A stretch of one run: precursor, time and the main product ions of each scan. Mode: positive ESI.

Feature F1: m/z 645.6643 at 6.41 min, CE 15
major (over 15%) | 115.0858,129.1034,168.0816,173.1324,203.0991,217.0850,241.0789,256.1305,413.1957,446.2056,469.2534,471.7364,513.2355,519.8980,521.2248,525.2834,544.1994,563.9301,566.7947,574.3109,577.2916,589.5526,621.7078,627.3335,628.2309,632.4285,635.7656,642.3052

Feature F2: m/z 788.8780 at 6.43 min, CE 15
major (over 15%) | 136.0608,347.1308,462.2767,492.2949,577.3022,599.2857,698.3228,715.3406,716.3522,727.3444,728.3433,745.3539,746.3576,771.3735,779.3669,779.7025,788.8817
minor (up to 15%) | 430.2173,492.2829,503.2247,668.3070,715.3588,729.3381,743.8325,746.3286,748.0438,771.3881,772.3752

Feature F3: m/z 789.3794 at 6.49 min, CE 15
major (over 15%) | 727.3458,745.3582,789.3808
minor (up to 15%) | 129.1011,251.1414,373.1082,388.1898,462.2792,492.2907,577.3064,585.2938,665.6165,668.3037,682.9847,715.3472,727.3294,728.3463,729.3432,748.7553,759.3746,759.9072,770.0817,771.3803,776.3710,779.0345,779.3694,779.6988,784.0240

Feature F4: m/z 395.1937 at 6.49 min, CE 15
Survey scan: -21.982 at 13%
major (over 15%) | 102.0548,120.0812,124.0760,129.1013,136.0599,147.0904,154.0754,169.0989,175.0523,192.0853,197.0938,214.0973,220.9958,254.0491,263.8556,267.0832,269.8399,285.0660,286.8027,319.1272,326.1608,329.7174,335.2913,345.1596,349.1829,361.1822,378.2094,379.2077

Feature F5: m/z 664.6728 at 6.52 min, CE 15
major (over 15%) | 110.0708,141.1019,142.0858,223.1060,226.1164,282.1483,366.1193,416.2586,437.1505,497.7669,498.2757,547.2341,551.2977,566.1840,567.2079,568.9558,569.6409,587.6505,589.2444,621.0599,621.2894,622.3361,634.0208,639.9460,640.9200,643.9417,660.5229,662.8984

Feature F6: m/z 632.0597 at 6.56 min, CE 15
major (over 15%) | 110.0715,129.1040,136.0760,169.1323,208.1116,209.1463,246.1254,250.1180,314.1534,404.2259,422.2719,433.1740,434.1955,545.8618,558.5263,567.7961,588.3062,591.3065,599.0587,601.8322,603.0663,603.5681,611.0435,613.3272,618.2516,618.2934,620.2885,627.8588

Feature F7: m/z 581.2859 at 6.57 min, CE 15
major (over 15%) | 110.0727,114.0405,120.0805,129.1017,130.0637,136.0766,157.0600,196.1110,261.0494,328.1108,420.2240,429.8869,443.1767,444.0088,477.6803,492.6719,512.5732,515.2891,522.9793,523.8967,526.2365,528.7493,530.2249,534.6899,539.2315,542.9279,573.7406,574.7450

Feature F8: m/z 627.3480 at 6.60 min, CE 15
major (over 15%) | 525.8121,526.3116,583.3206,605.3287,605.3431,605.8370,627.3477
minor (up to 15%) | 503.2969,517.7946,526.3046,547.8182,547.8334,566.3062,574.3173,574.8271,575.8203,583.3311,583.8203,584.3339,596.3331,597.2255,605.8075,605.8240,606.3047,606.3408,606.8409,610.3208,611.3050

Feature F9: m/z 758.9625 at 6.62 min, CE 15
major (over 15%) | 129.1028,144.0664,171.0753,172.1089,173.0929,189.0357,227.0639,339.1672,480.2626,503.9153,504.2373,505.1031,608.9297,632.9566,637.4652,683.3085,687.3424,691.2300,700.2313,708.3735,721.8097,726.3266,729.7112,744.3682,749.9374,755.1724,756.5932,757.3826

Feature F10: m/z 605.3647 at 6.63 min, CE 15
major (over 15%) | 110.0714,129.1016,133.0634,147.0463,183.1526,212.1062,226.1184,237.1307,237.1387,257.0729,343.1939,355.2067,447.1724,468.2483,482.2431,482.7937,499.7061,532.8668,539.3384,545.5267,558.4680,572.6128,584.2677,592.9109,596.2250,597.3610,601.3009,605.3620

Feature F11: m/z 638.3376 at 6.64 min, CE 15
major (over 15%) | 594.3095,594.3223,594.8070,594.8192,595.3185,616.3269,616.8278
minor (up to 15%) | 102.0531,110.0723,129.1014,155.0808,157.0973,387.1678,478.2425,505.2167,508.7322,536.8032,556.9205,564.8907,585.8076,586.8243,589.8113,596.3035,609.3073,623.8031,628.5435,633.2974,638.3314

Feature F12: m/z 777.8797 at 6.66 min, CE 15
major (over 15%) | 102.0552,129.1028,130.0856,199.0718,227.0647,316.1133,497.7616,643.2831,672.2522,672.6319,672.8020,693.5801,695.3633,699.1086,713.7968,718.2098,725.3013,749.3116,764.0150,764.5056,764.7615,768.7883,769.3663,769.5481,772.9832,773.2004,773.8953,777.8716

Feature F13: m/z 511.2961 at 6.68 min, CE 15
major (over 15%) | 110.0713,115.0881,129.1016,136.0754,169.0972,334.0108,414.2484,511.2964
minor (up to 15%) | 130.0844,143.0820,152.0844,156.0762,165.8174,167.0855,197.1019,218.0572,237.1301,267.1325,319.1263,390.7431,391.2532,399.1890,403.7341,451.2315,458.4686,464.6902,502.2955,503.0060

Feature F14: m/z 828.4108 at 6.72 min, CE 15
major (over 15%) | 483.0642
minor (up to 15%) | 136.0626,226.9682,230.1095,278.7705,330.9807,484.0578,484.0732,515.2884,518.2643,615.3537,631.3536,682.3036,711.8643,730.3595,737.2925,737.3181,742.6713,764.9956,782.0519,790.6566,794.6806,798.3456,804.1328,817.4027,820.8381,823.0669,828.4108

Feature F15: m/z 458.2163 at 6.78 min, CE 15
major (over 15%) | 110.0700,120.0769,129.0677,129.1017,130.0846,136.0741,147.1143,153.1035,155.0796,158.0933,159.0933,168.0218,169.1382,173.1253,187.0901,242.1281,243.0850,243.1152,270.1890,295.0570,302.0274,330.2016,369.7000,418.0731,418.0833,439.0999,447.7095,450.2120

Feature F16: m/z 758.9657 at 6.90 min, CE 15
major (over 15%) | 102.0566,112.0406,129.1031,141.1013,143.1167,187.0721,199.0698,227.0667,281.1617,288.1173,316.1106,327.1299,334.0280,357.1787,387.1471,459.7143,478.2239,536.2507,543.3054,673.7948,693.6932,694.3209,710.0025,738.6414,745.6685,746.3477,754.4959,755.5462

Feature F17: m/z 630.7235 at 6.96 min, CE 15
major (over 15%) | 104.0534,115.0865,129.1024,157.8954,169.1353,183.1471,221.0562,226.1210,331.0561,433.2084,447.2260,467.9599,505.9856,527.3063,567.8877,584.2480,599.2979,615.6147,618.5961,624.6763,624.9379,627.1240,627.3044,627.7148,627.9140,627.9242,628.5126,630.7181

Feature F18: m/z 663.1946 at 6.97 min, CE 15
major (over 15%) | 110.0719,129.1020,136.0764,154.0533,181.0738,293.0930,333.8986,479.1818,502.2790,551.2917,551.3122,554.6989,566.1884,592.8869,593.6125,618.9067,623.3973,627.8214,644.8877,645.1262,648.2928,648.3961,652.3237,652.9752,658.8387,659.3311,660.6600,661.3506

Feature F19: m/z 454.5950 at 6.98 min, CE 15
major (over 15%) | 110.0703,126.0893,129.1030,130.0514,136.0753,138.0657,158.0830,163.0979,180.0823,183.1235,184.8904,185.0922,199.0692,243.0876,244.0944,288.2020,309.1503,309.7354,322.6508,359.1356,365.1928,387.2162,400.8193,423.1584,423.8860,430.2741,436.2166,439.2318

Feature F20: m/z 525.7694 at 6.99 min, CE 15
major (over 15%) | 110.0715,112.0863,115.0867,119.9845,129.0678,129.1024,132.0859,136.0611,136.0771,151.0861,178.1363,188.0954,194.0890,209.1055,240.1332,294.1924,316.0991,357.2252,409.2494,411.2075,443.2449,451.2615,469.0770,504.2041,518.5536,519.6860,520.3062,522.9373

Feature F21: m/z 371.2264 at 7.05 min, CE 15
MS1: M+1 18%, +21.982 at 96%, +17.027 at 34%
major (over 15%) | 110.0731,114.0550,115.0866,120.0795,124.8938,134.0295,141.1030,153.1049,155.1157,155.9726,177.1104,184.0745,185.9350,186.0393,186.0949,187.0859,188.9088,198.0614,203.1013,253.0599,262.0284,264.1078,264.9574,267.8736,270.0711,290.1837,328.1307,332.1208

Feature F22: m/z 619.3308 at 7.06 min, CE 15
major (over 15%) | 110.0718,112.0890,115.0835,129.1013,150.0650,166.0984,195.0761,258.1382,331.6841,335.2073,341.1963,368.9516,371.1989,405.2288,417.7838,440.8987,446.2332,510.7796,520.2629,522.2551,557.8294,576.7228,578.5991,596.7812,603.7849,605.2989,610.1818,614.0332

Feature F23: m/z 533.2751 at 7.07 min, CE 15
major (over 15%) | 104.0557,129.1045,131.0841,136.0770,151.1206,162.1005,169.1338,183.1146,205.1008,207.0761,225.1690,240.0987,285.9386,288.1985,308.1932,323.1748,346.1807,380.0665,400.7136,427.7526,432.1606,448.7658,467.8473,483.2551,497.1961,498.7280,516.2817,522.2741

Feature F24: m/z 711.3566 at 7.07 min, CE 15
major (over 15%) | 129.1044,167.0798,201.1194,250.1158,423.1669,504.2854,546.9142,552.2724,561.8083,579.2761,584.0970,590.2776,608.7936,616.6067,616.9704,619.6805,653.7608,667.2469,668.6343,671.3909,682.2737,689.3529,698.4545,704.6788,705.0037,707.3412,707.7112,711.3654

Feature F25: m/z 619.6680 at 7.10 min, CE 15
major (over 15%) | 112.0870,119.0484,120.0820,129.1032,136.0724,136.0775,169.0990,207.1129,240.1329,264.1705,302.6737,353.1822,397.6754,401.2336,456.2546,480.2781,482.0067,505.2564,531.5843,553.2891,569.7633,579.0152,586.7805,592.9060,600.6178,613.6757,614.3365,619.6714

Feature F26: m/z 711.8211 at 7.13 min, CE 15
major (over 15%) | 110.0719,181.0983,213.1244,230.1104,301.1279,407.2343,558.3400,585.9126,613.8163,645.2722,645.3163,658.7437,686.0046,687.2126,690.5472,691.3350,695.9844,697.6660,700.3389,702.0880,702.1543,704.2857,704.8384,705.0369,707.9120,709.5645,710.0330,711.8154

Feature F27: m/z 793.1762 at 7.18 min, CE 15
major (over 15%) | 129.1037,136.0726,227.0654,245.0760,269.0880,690.3480,694.3425,710.1948,722.7982,723.7014,724.7429,732.2344,746.7978,757.3892,772.0140,773.8810,777.1191,777.5234,779.3294,783.3387,783.8411,784.1313,785.5754,786.1752,790.6239,790.8409,791.2344,791.3408

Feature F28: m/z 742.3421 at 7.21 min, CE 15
major (over 15%) | 195.1154,326.1462,385.2094,461.2180,477.2310,478.2419,491.2399,515.5959,575.2911,618.2741,618.3290,645.9893,675.7789,682.5783,682.8242,683.4972,685.2984,692.3553,696.5370,720.3793,721.7891,733.8616,735.8412,736.4180,737.8021,738.0413,740.1271,742.3373

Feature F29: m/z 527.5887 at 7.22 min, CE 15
major (over 15%) | 110.0710,112.0796,127.1220,129.1015,136.0652,136.0747,141.1015,186.1269,203.1202,227.1163,242.1132,250.1265,281.1537,312.0701,348.1926,415.1514,416.2071,428.2007,460.6743,469.7752,487.9057,510.9344,519.2687,520.2468,520.7997,523.1668,523.2712,524.5651

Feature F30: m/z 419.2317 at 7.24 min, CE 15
major (over 15%) | 103.0537,110.0714,112.0871,120.0820,129.1036,136.0621,142.0769,194.1266,226.0058,262.1311,285.1002,372.7119,419.2347
minor (up to 15%) | 104.1060,119.0342,130.0667,132.0775,133.1760,140.0825,172.0860,219.1460,240.1362,244.0928,249.7420,299.0168,315.6588,376.9787,399.2064

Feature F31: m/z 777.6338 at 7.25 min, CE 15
major (over 15%) | 126.0557,129.1014,205.0979,316.1126,520.9141,538.7010,602.2984,632.3258,670.2450,691.7489,693.3419,695.8719,707.5465,707.6118,712.3290,713.6312,722.9114,732.3437,736.3472,738.6012,738.6142,739.7709,740.3648,743.0692,750.3470,759.3303,770.0196,770.9131

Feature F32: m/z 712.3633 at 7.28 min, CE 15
major (over 15%) | 102.0546,110.0718,128.1065,185.0925,195.0916,197.0932,232.0074,240.1334,268.1237,286.1399,475.7450,478.7184,482.1985,504.2281,546.0954,623.2692,642.0204,642.6376,643.3029,651.9291,663.3276,674.6639,682.9891,684.8171,700.0329,701.8043,705.7092,709.6240

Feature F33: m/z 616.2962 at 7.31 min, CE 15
major (over 15%) | 120.0807,129.1021,569.6068,572.7711,584.7620,585.2613,593.7584,593.7732,594.2733,616.2986
minor (up to 15%) | 110.0715,126.0576,138.1577,429.2041,456.2261,511.7220,514.2475,536.7622,553.2443,559.2919,565.7586,568.8766,570.4648,571.3157,579.2325,588.7907,607.2919,607.7850

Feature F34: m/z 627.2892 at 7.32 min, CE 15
major (over 15%) | 101.0696,110.0717,120.0791,129.0670,129.1022,240.1317,269.1235,424.2155,457.0751,460.2252,460.6695,515.7723,516.2746,532.2410,538.2568,564.2990,569.7785,587.9099,594.9465,596.2471,604.7532,605.2725,606.2881,608.3314,612.2870,618.2758,623.6384,627.2927

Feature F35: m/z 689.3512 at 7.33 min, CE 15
major (over 15%) | 104.1059,110.0699,120.0831,129.1032,147.0777,183.1114,195.1116,196.1108,231.0574,495.9535,496.5432,529.2595,535.7446,538.1993,615.7932,622.7924,624.8232,630.3619,651.8385,663.8748,665.2071,669.0203,669.3239,677.2027,677.3408,685.3521,687.5475,687.8455

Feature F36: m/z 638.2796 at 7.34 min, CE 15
major (over 15%) | 115.0868,120.0818,129.1019,141.1039,155.0788,169.0972,333.6555,412.7147,552.2734,561.7889,565.2441,568.6826,571.3011,571.3140,583.3182,586.0716,586.7590,588.7733,594.2811,609.3453,612.3193,617.6871,618.3175,624.7859,625.3657,628.3046,632.8825,638.2845

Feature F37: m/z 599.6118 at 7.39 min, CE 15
major (over 15%) | 110.0720,120.0818,129.0686,129.0992,151.0860,151.8579,154.0505,159.0936,169.0938,173.1812,209.1046,217.0810,406.1105,416.2475,445.2531,475.9231,484.1946,490.0822,506.5090,516.8622,564.6207,576.2244,590.5668,592.9614,595.0472,596.5051,597.2979,597.3256

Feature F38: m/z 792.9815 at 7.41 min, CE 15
major (over 15%) | 130.0518,136.0755,199.1075,316.1112,495.2302,625.6595,644.5017,649.2870,657.8466,678.6711,680.6595,709.3098,733.3823,735.8240,762.8658,763.8577,765.0207,769.1606,770.6548,778.3708,785.2118,787.8077,788.8469,789.3840,789.7843,789.9045,789.9741,791.3708

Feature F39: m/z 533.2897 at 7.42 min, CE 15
major (over 15%) | 110.0704,129.1018,158.0905,169.0737,173.0129,177.0929,181.0301,185.0940,195.0450,197.1311,209.1032,246.0885,256.0396,320.9644,388.0461,409.4185,423.2112,434.2569,435.1811,466.7442,478.2711,481.2251,486.6528,506.8131,511.2806,511.9629,524.6758,533.2823

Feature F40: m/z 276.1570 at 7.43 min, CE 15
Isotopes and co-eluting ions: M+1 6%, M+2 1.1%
major (over 15%) | 183.0368,201.0467
minor (up to 15%) | 122.9976,128.0647,129.0730,130.0486,131.0697,132.0140,132.0846,133.0186,136.9725,148.9054,152.0613,153.0735,154.0805,156.8909,170.0748,171.0369,173.0512,173.0559,191.8579,191.9286,193.9132,202.0472,231.1358,234.0475,240.1050,267.1405

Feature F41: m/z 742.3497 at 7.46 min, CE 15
major (over 15%) | 185.0920,199.1095,546.7725,581.2874,609.8849,637.2955,661.5491,661.9846,664.7314,673.9736,678.5787,687.0156,694.1256,698.9896,705.0477,705.1957,712.3200,715.6148,715.9904,716.0124,725.8318,727.3561,727.7637,730.3060,730.6385,738.1542,738.3599,742.3497

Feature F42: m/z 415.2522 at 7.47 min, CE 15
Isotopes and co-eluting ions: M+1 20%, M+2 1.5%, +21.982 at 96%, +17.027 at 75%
major (over 15%) | 110.0720,145.0508,202.1069,216.1194
minor (up to 15%) | 101.0462,120.0820,121.0850,129.1082,162.1033,165.0299,175.1205,195.1142,202.0629,203.1080,216.1256,220.0782,228.1297,228.7596,244.1257,249.8340,252.1366,253.0876,255.0635,263.1110,279.0406,313.1431,321.1897,397.2092

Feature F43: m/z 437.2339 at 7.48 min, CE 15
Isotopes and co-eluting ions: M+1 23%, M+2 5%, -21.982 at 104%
major (over 15%) | 437.2346
minor (up to 15%) | 120.0822,136.0745,197.0971,198.0665,201.1264,209.1071,210.1010,211.9087,226.0986,243.0867,320.0422,323.1151,324.1186,330.1853,341.1272,357.2333,359.1371,379.0702,395.6513,396.0942,421.0883,433.2594

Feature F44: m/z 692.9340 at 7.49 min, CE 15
major (over 15%) | 110.0714,120.0797,129.1032,133.0597,157.0982,309.1625,324.1871,446.2720,532.5259,578.8096,579.6595,581.2516,585.8140,590.5302,606.6683,612.5114,620.6260,620.7809,633.5270,657.7532,658.5142,658.6830,669.0292,678.7670,680.4805,684.0564,689.3310,690.6399

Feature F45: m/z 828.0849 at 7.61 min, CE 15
major (over 15%) | 129.1022,828.0858
minor (up to 15%) | 185.0914,195.0763,213.0857,226.1184,240.1333,745.3839,769.3834,773.8942,774.1408,810.4088,810.7389,810.7564,810.9031,819.9183,821.9042,822.1646,822.2522,822.4104,824.9086,825.0742,825.2437,825.2668,825.4044,825.4218,826.1833,826.4280

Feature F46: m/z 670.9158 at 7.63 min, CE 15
major (over 15%) | 110.0716,129.1024,136.0760,157.0957,195.1137,200.1062,226.1186,240.1318,567.6862,612.7263,631.5228,635.7229,635.9185,647.2521,649.2798,651.4944,655.7333,655.7484,655.9529,656.3418,656.5507,658.1387,658.3457,661.0232,661.1265,661.3441,661.5548,670.9183

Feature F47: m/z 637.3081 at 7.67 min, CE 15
major (over 15%) | 129.1022,130.0845,136.0756,213.0877,226.1185,234.1447,626.8300,631.9681,637.3054
minor (up to 15%) | 110.0690,120.0804,155.0795,195.1171,219.0810,358.1433,430.9655,448.5370,527.2823,581.2804,586.2548,588.2768,610.5209,612.3232,625.3088,626.9777,631.6280,631.6479,634.7175

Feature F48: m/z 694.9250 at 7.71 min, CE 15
major (over 15%) | 110.0720,120.0844,129.1021,129.1065,185.0930,186.1238,195.1099,351.2405,406.2327,498.6967,566.3089,572.2242,572.7244,581.2523,601.9597,612.9113,626.5182,627.3030,652.1302,656.1270,660.2482,660.7968,661.7377,672.8194,683.8105,686.8883,690.8699,694.9199

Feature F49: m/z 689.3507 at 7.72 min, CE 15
major (over 15%) | 129.1017,130.0488,167.0836,183.1106,192.0731,195.1104,226.1176,395.2005,456.1998,463.9037,466.2625,514.7678,541.2625,564.7583,588.5979,635.5162,648.3074,649.9827,650.3434,660.3861,662.6442,663.3461,669.3375,673.3072,674.2806,683.9846,684.8438,689.3546

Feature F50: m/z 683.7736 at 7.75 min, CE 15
major (over 15%) | 110.0737,129.1026,136.0755,195.1137,213.0871,226.1206,357.2133,566.2913,612.3102,627.7229,638.6992,643.0186,653.3284,655.5720,655.7480,656.1556,657.1293,658.8409,659.3221,660.1392,662.6760,667.9316,669.4683,674.0557,676.3569,677.3448,680.4610,681.6279

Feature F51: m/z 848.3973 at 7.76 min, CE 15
major (over 15%) | 129.1015,226.1166,470.2710,751.7198,752.3679,757.0490,757.0609,757.3793,757.7190,758.7208,784.3502,792.2536,796.6412,806.1490,813.4005,814.0723,824.9252,830.0111,835.0350,835.4399,838.2430,840.4073,842.4045,844.6838,846.5919,848.3921,848.4068
minor (up to 15%) | 503.7624

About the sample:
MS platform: Waters SYNAPT G2-S
